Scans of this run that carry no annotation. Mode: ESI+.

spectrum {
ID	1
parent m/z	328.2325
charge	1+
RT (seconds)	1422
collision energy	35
283.193  100%
284.180  11%
}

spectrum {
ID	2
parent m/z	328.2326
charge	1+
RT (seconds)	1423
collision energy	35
283.148  100%
284.250  11%
}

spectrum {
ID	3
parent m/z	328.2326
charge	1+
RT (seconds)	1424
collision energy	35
283.181  100%
284.161  12%
}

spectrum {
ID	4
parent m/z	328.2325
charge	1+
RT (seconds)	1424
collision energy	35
283.158  100%
284.199  11%
}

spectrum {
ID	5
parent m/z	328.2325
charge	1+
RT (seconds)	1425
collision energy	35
283.169  100%
284.184  12%
}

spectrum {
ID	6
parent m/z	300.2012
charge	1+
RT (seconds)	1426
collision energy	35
283.173  100%
284.292  8%
}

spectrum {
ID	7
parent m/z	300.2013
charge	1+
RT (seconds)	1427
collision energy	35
283.151  100%
284.196  6%
}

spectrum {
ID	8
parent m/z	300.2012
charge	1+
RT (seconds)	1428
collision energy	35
283.160  100%
284.252  6%
}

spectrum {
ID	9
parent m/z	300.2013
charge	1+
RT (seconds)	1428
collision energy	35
283.167  100%
284.198  7%
}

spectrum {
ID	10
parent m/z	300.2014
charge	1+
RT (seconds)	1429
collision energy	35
283.119  100%
284.115  7%
}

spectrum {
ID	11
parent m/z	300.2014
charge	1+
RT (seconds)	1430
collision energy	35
283.169  100%
284.272  5%
}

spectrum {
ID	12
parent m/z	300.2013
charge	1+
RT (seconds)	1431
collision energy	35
283.166  100%
284.291  5%
}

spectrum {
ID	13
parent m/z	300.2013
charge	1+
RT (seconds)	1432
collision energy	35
283.145  100%
284.240  6%
}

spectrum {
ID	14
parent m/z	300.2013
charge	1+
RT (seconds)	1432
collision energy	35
283.198  100%
284.262  7%
}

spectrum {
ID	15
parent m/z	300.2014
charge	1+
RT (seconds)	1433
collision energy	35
283.171  100%
284.196  6%
}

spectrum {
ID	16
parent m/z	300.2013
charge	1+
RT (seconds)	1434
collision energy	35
283.137  100%
284.236  6%
}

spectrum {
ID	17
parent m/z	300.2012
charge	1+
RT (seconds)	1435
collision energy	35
283.161  100%
284.192  5%
}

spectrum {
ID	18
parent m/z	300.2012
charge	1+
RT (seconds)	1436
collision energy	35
283.166  100%
284.260  6%
}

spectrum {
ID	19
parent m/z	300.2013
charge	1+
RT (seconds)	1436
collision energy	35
283.151  100%
284.203  5%
}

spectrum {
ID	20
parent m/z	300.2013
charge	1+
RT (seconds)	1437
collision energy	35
283.126  100%
284.174  7%
}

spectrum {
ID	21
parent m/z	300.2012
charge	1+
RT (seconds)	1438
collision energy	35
283.178  100%
284.198  7%
}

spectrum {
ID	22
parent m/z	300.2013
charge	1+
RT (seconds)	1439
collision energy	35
283.168  100%
284.193  6%
}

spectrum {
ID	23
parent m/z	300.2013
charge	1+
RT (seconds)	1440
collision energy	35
283.156  100%
284.189  7%
}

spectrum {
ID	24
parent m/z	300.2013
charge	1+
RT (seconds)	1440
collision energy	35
283.143  100%
284.196  6%
}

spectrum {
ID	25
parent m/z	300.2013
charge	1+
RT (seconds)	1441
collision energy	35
283.147  100%
284.208  6%
}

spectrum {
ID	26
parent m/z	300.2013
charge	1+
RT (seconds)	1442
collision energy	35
283.149  100%
284.237  7%
}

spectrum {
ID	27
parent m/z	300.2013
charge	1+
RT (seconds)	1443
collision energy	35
283.161  100%
284.254  6%
}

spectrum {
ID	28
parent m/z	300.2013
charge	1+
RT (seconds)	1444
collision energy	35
283.158  100%
284.295  7%
}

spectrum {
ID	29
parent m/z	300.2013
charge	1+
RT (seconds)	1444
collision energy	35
283.156  100%
284.293  8%
}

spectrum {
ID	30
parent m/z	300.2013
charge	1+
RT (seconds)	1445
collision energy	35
283.155  100%
284.179  6%
}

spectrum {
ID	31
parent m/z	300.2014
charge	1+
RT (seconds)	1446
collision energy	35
283.166  100%
284.211  7%
}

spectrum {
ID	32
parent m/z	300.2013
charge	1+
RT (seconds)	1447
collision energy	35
283.147  100%
284.230  8%
}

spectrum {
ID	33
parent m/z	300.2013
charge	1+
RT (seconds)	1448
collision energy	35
283.159  100%
284.202  5%
}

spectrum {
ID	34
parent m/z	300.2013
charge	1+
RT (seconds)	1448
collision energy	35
283.128  100%
284.196  8%
}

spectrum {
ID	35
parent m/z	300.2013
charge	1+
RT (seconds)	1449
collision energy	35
283.136  100%
284.285  6%
}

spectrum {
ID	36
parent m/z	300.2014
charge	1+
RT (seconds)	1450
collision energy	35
283.144  100%
284.273  5%
}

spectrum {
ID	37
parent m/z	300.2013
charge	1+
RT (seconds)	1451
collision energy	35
283.152  100%
284.252  7%
}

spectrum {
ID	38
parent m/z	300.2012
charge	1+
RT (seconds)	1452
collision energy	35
283.144  100%
284.147  6%
}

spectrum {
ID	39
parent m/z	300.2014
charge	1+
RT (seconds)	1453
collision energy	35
283.137  100%
284.195  7%
}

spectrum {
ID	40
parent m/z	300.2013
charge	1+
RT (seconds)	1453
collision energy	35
283.145  100%
284.226  6%
}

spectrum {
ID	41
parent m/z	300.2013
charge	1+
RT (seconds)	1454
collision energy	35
283.156  100%
284.245  6%
}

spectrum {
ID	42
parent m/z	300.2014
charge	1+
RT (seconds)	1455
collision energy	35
283.107  100%
284.140  7%
}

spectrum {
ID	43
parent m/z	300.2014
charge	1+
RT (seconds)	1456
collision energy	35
283.171  100%
284.252  6%
}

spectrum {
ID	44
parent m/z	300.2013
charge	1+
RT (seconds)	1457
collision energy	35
283.136  100%
284.164  6%
}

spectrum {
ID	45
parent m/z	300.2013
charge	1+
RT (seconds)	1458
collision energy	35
283.143  100%
284.270  5%
}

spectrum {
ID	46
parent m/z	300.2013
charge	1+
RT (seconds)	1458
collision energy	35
283.126  100%
284.279  6%
}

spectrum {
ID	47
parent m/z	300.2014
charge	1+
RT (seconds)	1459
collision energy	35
283.122  100%
284.229  7%
}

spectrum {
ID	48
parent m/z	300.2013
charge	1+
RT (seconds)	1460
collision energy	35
283.186  100%
284.260  7%
}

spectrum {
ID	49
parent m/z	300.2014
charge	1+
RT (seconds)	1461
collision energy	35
283.118  100%
284.205  7%
}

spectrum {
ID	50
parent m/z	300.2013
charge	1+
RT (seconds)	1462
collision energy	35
283.158  100%
284.176  7%
}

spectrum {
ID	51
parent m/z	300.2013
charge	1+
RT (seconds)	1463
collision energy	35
283.160  100%
284.205  6%
}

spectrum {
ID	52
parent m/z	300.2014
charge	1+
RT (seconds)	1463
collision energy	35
283.105  100%
284.227  7%
}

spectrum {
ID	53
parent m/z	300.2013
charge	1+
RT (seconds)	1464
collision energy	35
283.120  100%
284.096  7%
}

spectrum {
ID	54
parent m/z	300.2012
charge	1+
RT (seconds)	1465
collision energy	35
283.171  100%
284.286  6%
}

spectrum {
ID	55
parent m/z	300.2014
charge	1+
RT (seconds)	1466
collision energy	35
283.088  100%
284.237  5%
}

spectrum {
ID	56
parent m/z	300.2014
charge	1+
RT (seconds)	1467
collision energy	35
283.172  100%
284.201  7%
}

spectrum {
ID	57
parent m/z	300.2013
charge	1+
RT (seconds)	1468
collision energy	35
283.168  100%
284.195  6%
}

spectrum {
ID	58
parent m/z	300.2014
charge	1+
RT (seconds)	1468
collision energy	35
283.113  100%
284.110  8%
}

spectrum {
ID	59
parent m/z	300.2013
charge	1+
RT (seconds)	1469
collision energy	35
283.165  100%
284.258  6%
}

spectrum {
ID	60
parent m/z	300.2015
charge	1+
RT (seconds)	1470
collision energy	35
283.096  100%
284.145  6%
}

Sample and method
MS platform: LTQ-FT (Thermo Fisher Scientific)
Sample: blank or medium control
Project: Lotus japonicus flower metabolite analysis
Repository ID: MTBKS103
